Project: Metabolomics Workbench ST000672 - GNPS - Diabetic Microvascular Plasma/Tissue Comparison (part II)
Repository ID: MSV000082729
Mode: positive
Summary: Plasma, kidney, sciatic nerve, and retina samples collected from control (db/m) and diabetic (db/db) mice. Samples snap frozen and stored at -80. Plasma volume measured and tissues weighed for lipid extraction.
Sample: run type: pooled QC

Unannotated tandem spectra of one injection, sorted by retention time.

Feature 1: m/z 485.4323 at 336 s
- [59.0630,100]

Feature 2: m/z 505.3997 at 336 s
- [59.0639,28]
- [298.9317,3]
- [326.9630,4]
- [330.9527,3]
- [372.9941,3]
- [402.9848,2]
- [460.4272,7]
- [505.4018,100]

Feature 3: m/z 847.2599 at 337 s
- [59.0632,23]
- [88.1115,18]
- [271.0063,20]
- [312.9795,5]
- [326.9681,16]
- [461.9381,19]
- [521.9635,100]
- [580.9423,22]
- [580.9566,7]
- [664.5141,8]
- [787.4891,17]
- [789.5988,8]
- [789.6204,34]
- [847.2631,51]

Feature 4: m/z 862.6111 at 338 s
- [184.0739,14]
- [804.5566,100]
- [862.6080,25]

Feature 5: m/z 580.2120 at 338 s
- [326.9648,47]
- [327.9625,7]
- [328.9661,32]
- [344.9753,6]
- [346.9799,4]
- [384.9548,8]
- [386.9725,10]
- [388.9683,12]
- [400.9851,100]
- [414.9926,5]
- [415.0383,4]
- [417.0217,10]
- [419.0325,12]
- [429.0557,8]
- [431.0739,10]
- [433.0873,6]
- [459.0597,6]
- [461.0797,16]
- [503.1275,15]
- [563.1695,9]
- [563.1974,4]
- [580.2053,32]

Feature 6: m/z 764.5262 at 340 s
- [184.0732,6]
- [413.2719,1]
- [559.4713,1]
- [579.5354,10]
- [581.4555,3]
- [621.4788,1]
- [622.4941,1]
- [623.4960,13]
- [705.4277,1]
- [705.4548,1]
- [747.5013,1]
- [752.5336,1]
- [764.5346,100]

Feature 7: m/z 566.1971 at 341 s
- [312.9563,3]
- [326.9646,4]
- [370.9401,3]
- [372.9900,21]
- [386.9714,100]
- [388.9876,6]
- [433.0532,8]
- [493.1094,5]
- [566.1969,16]

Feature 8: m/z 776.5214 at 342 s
- [184.0730,45]
- [355.0684,37]
- [371.1041,28]
- [429.0851,32]
- [460.9520,15]
- [462.9578,15]
- [503.1165,14]
- [506.9691,14]
- [519.1420,15]
- [520.9492,100]
- [522.9532,41]
- [524.9463,15]
- [534.9696,22]
- [536.9899,31]
- [591.3571,14]
- [593.4551,62]
- [594.9974,32]
- [635.5135,13]
- [699.0783,18]
- [717.4289,44]
- [717.4659,28]
- [718.5887,14]

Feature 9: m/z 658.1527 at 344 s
- [267.0003,23]
- [281.0508,37]
- [311.0434,20]
- [326.9781,22]
- [341.0242,21]
- [355.0855,14]
- [357.0723,17]
- [386.9477,21]
- [413.2936,17]
- [415.0434,15]
- [447.9704,15]
- [448.9695,77]
- [460.9501,46]
- [462.9558,100]
- [479.0284,32]
- [495.4152,21]
- [495.4458,14]
- [509.4705,17]
- [520.9556,14]
- [521.9515,25]
- [579.1183,37]
- [658.1478,56]

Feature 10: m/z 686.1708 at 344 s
- [250.2541,28]
- [266.9951,21]
- [355.0664,44]
- [371.1074,25]
- [386.9714,22]
- [446.9731,39]
- [460.9446,14]
- [461.9515,13]
- [462.9514,55]
- [475.0061,18]
- [506.4849,13]
- [506.9553,12]
- [520.9675,100]
- [521.9554,16]
- [522.9443,26]
- [535.0023,16]
- [607.0511,15]
- [668.4673,18]
- [668.5472,61]
- [668.5786,13]
- [669.1627,20]
- [669.4712,23]

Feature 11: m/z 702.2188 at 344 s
- [184.0730,100]
- [355.0732,34]
- [386.9713,26]
- [415.0372,17]
- [429.0942,25]
- [446.9396,29]
- [446.9765,30]
- [447.9814,26]
- [448.9666,46]
- [460.9549,32]
- [461.9659,21]
- [462.9536,37]
- [478.9754,30]
- [523.0446,35]
- [536.9814,20]
- [580.9643,61]
- [581.0329,15]
- [594.9232,15]
- [623.0601,15]
- [625.0771,47]
- [625.1489,36]
- [655.9405,15]

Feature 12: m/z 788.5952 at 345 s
- [184.0741,46]
- [313.2785,7]
- [339.2918,9]
- [577.5179,21]
- [730.5356,100]
- [770.6130,4]

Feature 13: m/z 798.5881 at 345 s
- [113.1348,3]
- [149.0228,28]
- [167.0336,8]
- [184.0724,9]
- [261.1476,4]
- [279.1571,11]
- [391.2858,100]
- [408.3049,3]

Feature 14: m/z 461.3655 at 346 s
- [57.0774,8]
- [59.0650,23]
- [85.1030,6]
- [149.0246,35]
- [149.0436,12]
- [276.1218,6]
- [303.1925,23]
- [312.9579,24]
- [326.9695,60]
- [343.0676,12]
- [370.9337,36]
- [400.9802,74]
- [401.0105,27]
- [401.1236,27]
- [461.3653,100]

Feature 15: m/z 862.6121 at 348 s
- [184.0729,11]
- [520.5059,4]
- [804.5534,100]
- [844.5792,3]

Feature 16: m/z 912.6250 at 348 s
- [184.0728,9]
- [627.5283,4]
- [627.5532,4]
- [781.5704,6]
- [827.5220,4]
- [827.5532,4]
- [852.5415,3]
- [854.5725,100]
- [912.6216,22]

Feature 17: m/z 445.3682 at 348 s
- [71.0957,14]
- [73.0464,14]
- [81.0717,5]
- [139.1178,9]
- [147.0658,20]
- [151.0748,7]
- [165.0880,5]
- [185.1138,30]
- [186.1181,15]
- [204.1255,5]
- [207.0335,11]
- [324.9874,17]
- [324.9951,10]
- [326.9618,13]
- [327.0019,13]
- [328.9669,13]
- [341.0214,77]
- [427.3527,40]
- [428.3652,28]
- [428.3943,6]
- [429.0850,34]
- [445.3638,100]

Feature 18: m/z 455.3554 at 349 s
- [59.0637,2]
- [61.0224,2]
- [77.0059,1]
- [88.1172,3]
- [99.0255,2]
- [117.0366,23]
- [199.1128,6]
- [199.1223,3]
- [268.9740,5]
- [324.9951,1]
- [341.0130,3]
- [341.0312,3]
- [381.3163,29]
- [413.2567,2]
- [414.2694,31]
- [455.3605,100]

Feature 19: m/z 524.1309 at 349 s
- [298.9384,11]
- [300.9391,15]
- [312.9466,15]
- [312.9846,56]
- [313.9384,12]
- [314.9488,21]
- [326.9745,18]
- [370.9504,6]
- [372.9673,16]
- [372.9897,80]
- [374.9937,48]
- [377.0002,8]
- [384.9562,13]
- [386.9678,100]
- [387.9740,18]
- [388.9557,6]
- [388.9749,11]
- [400.9672,12]
- [400.9873,34]
- [461.0175,44]
- [506.3717,10]
- [524.1234,23]

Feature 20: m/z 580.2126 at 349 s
- [312.9536,8]
- [326.9688,16]
- [328.9655,6]
- [370.9286,8]
- [372.9864,25]
- [384.9504,5]
- [386.9698,75]
- [387.9579,5]
- [388.9690,11]
- [398.9584,3]
- [400.9823,9]
- [401.0202,25]
- [415.0002,100]
- [417.0149,8]
- [419.0258,4]
- [430.3679,4]
- [433.0485,5]
- [459.0573,5]
- [461.0779,14]
- [503.1245,14]
- [563.1776,15]
- [580.2103,45]

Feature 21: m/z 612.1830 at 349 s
- [73.0484,4]
- [281.0514,4]
- [355.0705,7]
- [371.1017,3]
- [372.9555,5]
- [386.9709,20]
- [432.9926,35]
- [446.9731,100]
- [448.9915,3]
- [460.9504,18]
- [491.0374,4]
- [493.0526,11]
- [595.1432,5]
- [612.1826,51]

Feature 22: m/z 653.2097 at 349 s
- [59.0619,63]
- [119.0831,16]
- [387.9612,77]
- [402.9628,39]
- [402.9840,59]
- [403.9720,79]
- [608.9908,72]
- [651.3589,100]

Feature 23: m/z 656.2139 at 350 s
- [221.0836,8]
- [252.9856,10]
- [268.9810,7]
- [312.9451,6]
- [355.0717,18]
- [371.1008,10]
- [386.9680,13]
- [446.9707,100]
- [460.9486,50]
- [460.9929,8]
- [463.0038,31]
- [477.0101,11]
- [477.0316,6]
- [491.0266,6]
- [520.9463,12]
- [521.9561,6]
- [522.9417,13]
- [537.0684,13]
- [577.1191,11]
- [579.1237,21]
- [609.9926,8]
- [656.2145,77]

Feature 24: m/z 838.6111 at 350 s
- [184.0730,13]
- [780.5560,100]
- [838.6071,28]

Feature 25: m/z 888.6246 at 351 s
- [184.0722,10]
- [628.5366,5]
- [830.5702,100]
- [888.6240,17]

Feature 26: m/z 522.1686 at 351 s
- [132.1382,13]
- [298.9356,22]
- [312.9493,39]
- [312.9924,3]
- [326.9655,35]
- [327.0074,4]
- [327.0355,4]
- [370.9374,7]
- [370.9612,5]
- [372.9902,100]
- [373.0306,3]
- [374.9994,26]
- [386.9501,9]
- [386.9723,72]
- [387.0068,5]
- [403.9626,4]
- [435.0710,15]
- [522.1760,24]

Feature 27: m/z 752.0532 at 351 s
- [146.9788,5]
- [184.0738,29]
- [326.9615,6]
- [477.3271,7]
- [523.9623,7]
- [542.4825,9]
- [542.5008,13]
- [547.4853,9]
- [569.4465,6]
- [595.4470,8]
- [595.4780,4]
- [666.4648,22]
- [666.4944,16]
- [667.4973,8]
- [693.4507,8]
- [709.5944,6]
- [719.4659,27]
- [725.5583,100]
- [726.5701,23]
- [730.5486,15]
- [752.0488,27]

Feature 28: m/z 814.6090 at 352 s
- [184.0733,14]
- [756.5546,100]

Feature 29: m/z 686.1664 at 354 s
- [446.9340,6]
- [460.9542,11]
- [506.9755,24]
- [520.9547,100]
- [522.9657,7]
- [609.0790,4]
- [686.1573,20]

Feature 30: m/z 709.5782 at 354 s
- [88.1128,1]
- [360.2628,1]
- [496.5162,2]
- [520.5081,2]
- [520.5193,1]
- [526.5148,11]
- [526.5548,1]
- [650.5109,27]
- [650.5502,1]
- [709.5856,100]
